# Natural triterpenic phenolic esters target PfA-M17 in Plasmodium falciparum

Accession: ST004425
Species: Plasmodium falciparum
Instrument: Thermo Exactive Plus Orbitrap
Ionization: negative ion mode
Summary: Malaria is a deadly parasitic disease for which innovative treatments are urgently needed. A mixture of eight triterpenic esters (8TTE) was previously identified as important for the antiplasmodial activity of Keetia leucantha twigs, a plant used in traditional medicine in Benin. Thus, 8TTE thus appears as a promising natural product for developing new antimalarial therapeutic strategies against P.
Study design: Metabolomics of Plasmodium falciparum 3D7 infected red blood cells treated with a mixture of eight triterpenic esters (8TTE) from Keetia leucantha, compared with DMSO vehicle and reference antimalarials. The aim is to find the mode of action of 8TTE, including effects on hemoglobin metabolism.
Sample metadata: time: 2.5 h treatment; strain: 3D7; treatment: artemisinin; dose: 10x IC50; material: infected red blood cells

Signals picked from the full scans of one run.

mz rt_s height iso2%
143.990 540 3.1e6 -
119.946 540 6.5e5 -
124.983 541 3.5e6 -
97.965 541 8.4e5 -
159.964 544 6.3e5 -
161.913 544 3.9e5 -
143.991 547 2.8e6 -
155.009 547 5.3e5 -
143.991 548 2.9e6 2
225.993 548 4.2e5 -
188.016 548 1.4e6 -
181.946 548 4.6e5 -
305.021 551 3.7e5 -
89.024 552 1.4e6 -
156.990 552 1.0e6 -
211.073 552 8.2e5 34
116.972 552 7.6e5 -
259.021 552 5.3e5 -
219.086 553 2.3e6 -
155.001 553 1.1e6 -
195.042 553 7.3e5 -
160.998 553 4.9e5 -
96.969 553 2.9e6 -
171.026 554 6.5e5 -
249.054 554 3.3e6 10
89.024 556 1.4e6 -
159.065 556 1.0e6 -
194.094 557 9.6e5 35
178.972 557 1.5e6 -
127.001 557 1.3e6 -
181.008 557 1.3e6 -
169.047 557 1.1e6 -
110.975 557 5.1e5 -
223.019 558 3.2e6 1
96.969 558 3.1e6 -
185.042 558 2.9e6 -
200.164 558 2.6e6 -
217.002 558 1.7e6 -
100.040 558 1.2e6 -
99.006 558 1.0e6 -
142.019 558 1.0e6 -
155.032 558 7.5e5 -
116.928 558 4.9e5 -
87.008 560 1.3e6 -
121.031 560 5.1e5 -
96.969 561 2.7e6 -
158.118 563 4.2e6 -
100.040 563 1.1e6 -
113.021 564 5.7e5 -
169.011 565 1.3e6 -
87.008 566 3.4e6 -
115.039 566 1.3e6 -
197.042 566 4.8e5 -
87.008 567 3.3e6 -
103.003 567 3.7e5 -
100.040 567 1.2e6 -
89.024 567 1.2e6 -
215.183 570 1.4e6 -
168.990 570 1.1e6 -
200.165 572 2.2e6 -
662.600 572 1.3e6 -
540.051 572 6.8e5 -
993.651 572 4.9e5 -
215.183 576 2.3e6 -
158.118 576 3.7e6 -
223.019 576 1.4e6 -
168.990 578 1.0e6 -
215.183 582 3.1e6 -
223.019 582 2.0e6 -
200.165 583 3.1e6 -
185.042 583 2.1e6 -
215.183 586 3.4e6 -
158.118 592 3.6e6 -
173.002 593 3.8e5 -
218.138 594 3.0e6 -
223.019 594 2.4e6 -
215.183 594 3.8e6 -
200.165 594 2.9e6 -
181.008 597 8.7e5 -
161.045 599 6.2e5 -
200.165 605 3.2e6 -
200.165 609 3.4e6 -
217.002 610 1.7e6 -
145.050 611 2.1e6 -
127.039 613 4.3e5 -
227.052 613 5.0e5 -
214.175 615 5.8e5 -
217.001 616 1.9e6 -
185.042 616 1.8e6 -
230.175 616 1.6e6 -
218.138 618 2.5e6 -
214.175 619 5.4e5 -
214.185 619 4.9e5 -
200.165 622 3.7e6 -
230.175 629 1.7e6 -
298.162 629 6.0e5 -
214.175 629 5.5e5 -
217.001 632 2.0e6 -
245.113 632 6.0e5 -
200.165 635 3.9e6 -
